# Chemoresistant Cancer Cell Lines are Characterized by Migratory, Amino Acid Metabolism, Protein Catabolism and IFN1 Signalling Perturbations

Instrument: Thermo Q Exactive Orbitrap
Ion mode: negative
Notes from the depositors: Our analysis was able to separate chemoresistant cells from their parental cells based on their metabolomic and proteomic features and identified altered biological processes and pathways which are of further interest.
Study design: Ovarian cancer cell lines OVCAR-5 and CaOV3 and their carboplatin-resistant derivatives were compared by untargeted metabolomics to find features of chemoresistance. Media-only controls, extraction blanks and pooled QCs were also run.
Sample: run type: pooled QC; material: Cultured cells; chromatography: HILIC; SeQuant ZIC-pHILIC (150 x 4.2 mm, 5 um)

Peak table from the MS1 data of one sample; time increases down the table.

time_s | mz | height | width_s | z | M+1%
981 | 378.9235 | 5.1e5 | 10 | - | -
981 | 484.8824 | 3.8e5 | 15 | - | -
981 | 259.0219 | 3.7e5 | 9 | - | -
982 | 652.8115 | 8.0e5 | 8 | - | -
982 | 493.8675 | 7.5e5 | 6 | - | -
982 | 162.9739 | 5.4e5 | 6 | - | -
984 | 758.7761 | 5.4e5 | 11 | - | -
984 | 350.0400 | 4.0e5 | 6 | - | -
984 | 358.9080 | 3.7e5 | 15 | - | -
985 | 256.2359 | 5.1e5 | 120 | - | -
990 | 328.0579 | 4.9e5 | 64 | - | -
991 | 399.6648 | 4.2e5 | 34 | - | -
992 | 168.9904 | 3.9e5 | 14 | - | -
993 | 188.9674 | 4.2e5 | 5 | - | -
996 | 472.8879 | 6.6e5 | 10 | - | -
996 | 218.8277 | 5.0e5 | 73 | - | -
996 | 334.9182 | 4.6e5 | 9 | - | -
996 | 344.9418 | 4.0e5 | 12 | - | -
997 | 194.9882 | 3.0e6 | 11 | - | -
997 | 260.9599 | 2.4e6 | 11 | - | -
997 | 133.0244 | 1.3e6 | 12 | - | -
997 | 133.0307 | 1.2e6 | 13 | - | -
997 | 366.9238 | 8.2e5 | 8 | - | -
997 | 133.0002 | 7.0e5 | 13 | - | -
997 | 406.9160 | 6.0e5 | 7 | - | -
997 | 350.9098 | 5.8e5 | 8 | - | -
997 | 409.9659 | 5.7e5 | 8 | - | -
997 | 436.8757 | 5.0e5 | 14 | - | -
997 | 238.9781 | 3.9e5 | 10 | - | -
998 | 300.9523 | 1.5e6 | 10 | - | -
998 | 136.9854 | 8.2e5 | 15 | - | -
998 | 230.9123 | 7.9e5 | 12 | - | -
998 | 232.9100 | 7.5e5 | 10 | - | -
998 | 330.9125 | 6.9e5 | 10 | - | -
998 | 420.9567 | 6.0e5 | 12 | - | -
998 | 649.0025 | 5.5e5 | 13 | - | -
998 | 473.9380 | 4.7e5 | 8 | - | -
998 | 567.0518 | 3.8e5 | 15 | - | -
999 | 94.9803 | 3.0e6 | 70 | - | -
999 | 609.0101 | 1.6e6 | 15 | 1 | 17
999 | 216.9962 | 6.0e5 | 10 | - | -
999 | 282.5216 | 5.3e5 | 15 | - | -
1000 | 630.9919 | 1.0e6 | 15 | 1 | 27
1000 | 383.8954 | 7.0e5 | 11 | - | -
1000 | 289.1149 | 5.0e5 | 12 | - | -
1000 | 431.9472 | 4.1e5 | 12 | - | -
1000 | 378.9654 | 4.0e5 | 13 | - | -
1000 | 367.9741 | 3.9e5 | 8 | - | -
1000 | 389.9566 | 3.8e5 | 11 | - | -
1001 | 216.8299 | 2.6e6 | 175 | - | -
1001 | 714.9740 | 8.4e5 | 7 | - | -
1001 | 671.0107 | 7.6e5 | 14 | - | -
1002 | 282.0198 | 2.0e6 | 15 | - | -
1003 | 260.0229 | 8.6e5 | 16 | - | -
1004 | 305.7626 | 7.3e5 | 80 | - | -
1006 | 116.0068 | 5.2e5 | 20 | - | -
1007 | 549.9504 | 6.2e5 | 22 | - | -
1007 | 402.9937 | 3.9e5 | 18 | - | -
1008 | 527.9686 | 1.2e6 | 29 | 1 | 19
1008 | 303.7647 | 1.1e6 | 94 | - | -
1008 | 401.6627 | 9.1e5 | 128 | - | -
1008 | 301.7668 | 7.6e5 | 77 | - | -
1008 | 90.0275 | 6.8e5 | 122 | - | -
1008 | 571.9316 | 4.0e5 | 10 | - | -
1010 | 193.0349 | 3.8e5 | 21 | - | -
1012 | 271.9995 | 6.6e5 | 18 | - | -
1013 | 426.0210 | 4.6e5 | 50 | - | -
1013 | 96.9878 | 3.8e5 | 7 | - | -
1014 | 403.6606 | 8.7e5 | 169 | - | -
1015 | 243.0416 | 2.8e6 | 12 | 1 | 10
1015 | 349.0056 | 7.9e5 | 10 | - | -
1015 | 300.9836 | 9.4e5 | 13 | 1 | 9
1015 | 283.0340 | 8.1e5 | 13 | - | -
1015 | 156.9428 | 4.2e5 | 45 | - | -
1016 | 505.9872 | 3.0e6 | 52 | - | -
1016 | 94.9803 | 2.5e6 | 6 | - | -
1017 | 222.0635 | 5.3e5 | 14 | - | -
1020 | 275.0881 | 5.2e5 | 12 | - | -
1021 | 259.0219 | 1.8e6 | 14 | - | -
1021 | 189.0513 | 1.1e6 | 14 | - | -
1025 | 165.0190 | 3.8e5 | 12 | - | -
1026 | 506.9900 | 4.2e5 | 51 | - | -
1028 | 347.0464 | 9.6e5 | 12 | - | -
1028 | 441.1346 | 4.1e5 | 16 | - | -
1029 | 310.7326 | 2.5e6 | 191 | - | -
1029 | 316.7258 | 1.6e6 | 187 | - | -
1029 | 219.5622 | 1.3e6 | 16 | 2 | 28
1029 | 318.7236 | 3.9e5 | 102 | - | -
1030 | 325.0647 | 3.5e6 | 12 | 1 | 14
1030 | 227.7930 | 2.7e6 | 196 | - | -
1030 | 130.0325 | 5.3e5 | 12 | - | -
1031 | 440.1313 | 1.5e6 | 16 | - | -
1034 | 154.0619 | 9.2e5 | 20 | - | -
1035 | 263.0379 | 2.8e6 | 12 | 1 | 9
1035 | 241.0301 | 8.4e5 | 11 | - | -
1035 | 219.0480 | 6.1e5 | 14 | - | -
1035 | 285.0199 | 5.7e5 | 12 | - | -
1035 | 277.0323 | 3.7e5 | 11 | - | -
1036 | 201.0377 | 2.4e6 | 13 | - | -
1036 | 161.0452 | 1.3e6 | 16 | - | -
1036 | 672.0562 | 7.0e5 | 17 | - | -
1036 | 299.0144 | 6.2e5 | 14 | - | -
1036 | 245.0273 | 4.9e5 | 12 | - | -
1037 | 673.0570 | 2.5e6 | 15 | 1 | 39
1037 | 116.0714 | 2.4e6 | 299 | - | -
1037 | 215.0323 | 1.9e6 | 12 | 1 | 7
1037 | 336.0251 | 6.5e5 | 16 | 2 | 48
1037 | 176.0713 | 5.2e5 | 156 | - | -
1037 | 242.0513 | 4.0e5 | 15 | - | -
1037 | 359.1186 | 2.5e6 | 12 | 1 | 17
1037 | 633.1250 | 2.4e6 | 14 | 1 | 27
1037 | 695.0394 | 4.6e5 | 15 | 1 | 38
1038 | 487.3045 | 8.9e5 | 41 | 1 | 32
1038 | 655.1074 | 6.6e5 | 13 | 1 | 23
1038 | 337.0236 | 4.1e5 | 15 | - | -
1039 | 675.0540 | 1.8e6 | 15 | 1 | 40
1039 | 740.4958 | 4.2e5 | 38 | - | -
1041 | 306.0763 | 2.0e6 | 69 | - | -
1041 | 338.0657 | 6.4e5 | 12 | - | -
1042 | 175.0357 | 1.7e6 | 10 | 1 | 8
1042 | 371.5375 | 7.1e5 | 17 | - | -
1042 | 132.0300 | 6.2e5 | 11 | - | -
1043 | 514.3257 | 1.0e6 | 48 | - | -
1043 | 649.0990 | 3.8e5 | 13 | 1 | 24
1045 | 744.0828 | 6.0e5 | 18 | 1 | 32
1048 | 513.3281 | 1.3e6 | 201 | - | -
1048 | 184.9852 | 9.1e5 | 17 | - | -
1048 | 94.9803 | 2.5e6 | 16 | - | -
1052 | 100.9853 | 3.3e6 | 10 | - | -
1054 | 451.3278 | 1.7e6 | 202 | - | -
1056 | 204.9128 | 3.2e6 | 4 | - | -
1056 | 122.9673 | 3.0e6 | 4 | - | -
1056 | 244.9052 | 2.3e6 | 4 | - | -
1056 | 178.9336 | 4.1e5 | 4 | - | -
1056 | 241.0114 | 4.0e5 | 12 | - | -
1056 | 260.8795 | 3.7e5 | 28 | - | -
1058 | 236.7585 | 9.7e5 | 33 | - | -
1060 | 405.6584 | 4.6e5 | 69 | - | -
1061 | 236.0231 | 4.0e5 | 14 | - | -
1063 | 153.0666 | 1.4e6 | 174 | - | -
1063 | 302.1464 | 4.3e5 | 13 | - | -
1069 | 94.9803 | 2.3e6 | 14 | - | -
1073 | 200.9415 | 9.4e5 | 71 | - | -
1074 | 261.0724 | 4.3e5 | 15 | - | -
1075 | 588.0736 | 4.2e5 | 14 | - | -
1079 | 247.0566 | 7.2e5 | 14 | 1 | 13
1079 | 131.0904 | 4.6e5 | 213 | - | -
1080 | 222.8846 | 6.0e5 | 64 | - | -
1084 | 282.8872 | 5.8e5 | 61 | - | -
1085 | 182.9309 | 2.0e6 | 69 | - | -
1085 | 138.9412 | 1.5e6 | 79 | - | -
1088 | 209.8273 | 1.9e6 | 203 | - | -
1088 | 194.8681 | 1.8e6 | 204 | - | -
1089 | 94.9803 | 2.3e6 | 13 | - | -
1089 | 196.9255 | 4.6e5 | 69 | - | -
1089 | 285.7989 | 4.1e5 | 115 | - | -
1090 | 276.8530 | 1.1e6 | 58 | - | -
1090 | 520.7551 | 4.0e5 | 47 | - | -
1091 | 272.8376 | 5.5e5 | 53 | - | -
1093 | 677.4950 | 4.8e5 | 187 | - | -
1093 | 362.8596 | 4.3e5 | 41 | - | -
1094 | 156.9132 | 1.0e6 | 56 | - | -
1094 | 262.9028 | 9.6e5 | 55 | - | -
1095 | 134.9251 | 4.1e5 | 78 | - | -
1096 | 382.8429 | 4.8e5 | 44 | - | -
1096 | 476.7262 | 3.9e5 | 37 | - | -
1097 | 172.9252 | 5.7e5 | 49 | - | -
1097 | 600.7280 | 4.4e5 | 34 | - | -
1098 | 162.9472 | 3.0e6 | 76 | - | -
1098 | 292.8269 | 2.8e6 | 43 | - | -
1098 | 400.8151 | 1.2e6 | 43 | - | -
1098 | 376.7704 | 9.8e5 | 40 | - | -
1099 | 374.7720 | 2.8e6 | 40 | - | -
1099 | 430.7381 | 9.5e5 | 38 | - | -
1099 | 358.7984 | 9.1e5 | 53 | - | -
1099 | 276.7985 | 5.3e5 | 108 | - | -
1099 | 698.6854 | 4.1e5 | 37 | - | -
1100 | 118.9574 | 2.6e6 | 78 | - | -
1100 | 94.9803 | 2.1e6 | 19 | 1 | 8
1100 | 498.7730 | 1.5e6 | 38 | - | -
1100 | 141.9734 | 9.9e5 | 71 | - | -
1100 | 474.7275 | 9.1e5 | 39 | - | -
1101 | 536.7287 | 1.8e6 | 37 | - | -
1101 | 320.8429 | 1.1e6 | 60 | - | -
1101 | 636.6850 | 1.0e6 | 39 | - | -
1101 | 420.7991 | 7.4e5 | 53 | - | -
1101 | 638.6832 | 6.5e5 | 31 | - | -
1102 | 538.7273 | 8.2e5 | 38 | - | -
1102 | 500.7715 | 6.5e5 | 35 | - | -
1102 | 674.6406 | 5.4e5 | 36 | 1 | 33
1102 | 256.8699 | 5.0e5 | 36 | - | -
1102 | 736.6408 | 4.6e5 | 37 | - | -
1104 | 360.8612 | 1.7e6 | 44 | - | -
1104 | 438.7710 | 1.5e6 | 41 | - | -
1104 | 190.8915 | 5.4e5 | 58 | - | -
1104 | 240.8566 | 4.5e5 | 41 | - | -
1105 | 177.9310 | 1.5e6 | 56 | - | -
1105 | 242.8946 | 5.7e5 | 49 | - | -
1105 | 162.9534 | 5.5e5 | 69 | - | -
1107 | 105.9356 | 2.0e6 | 202 | - | -
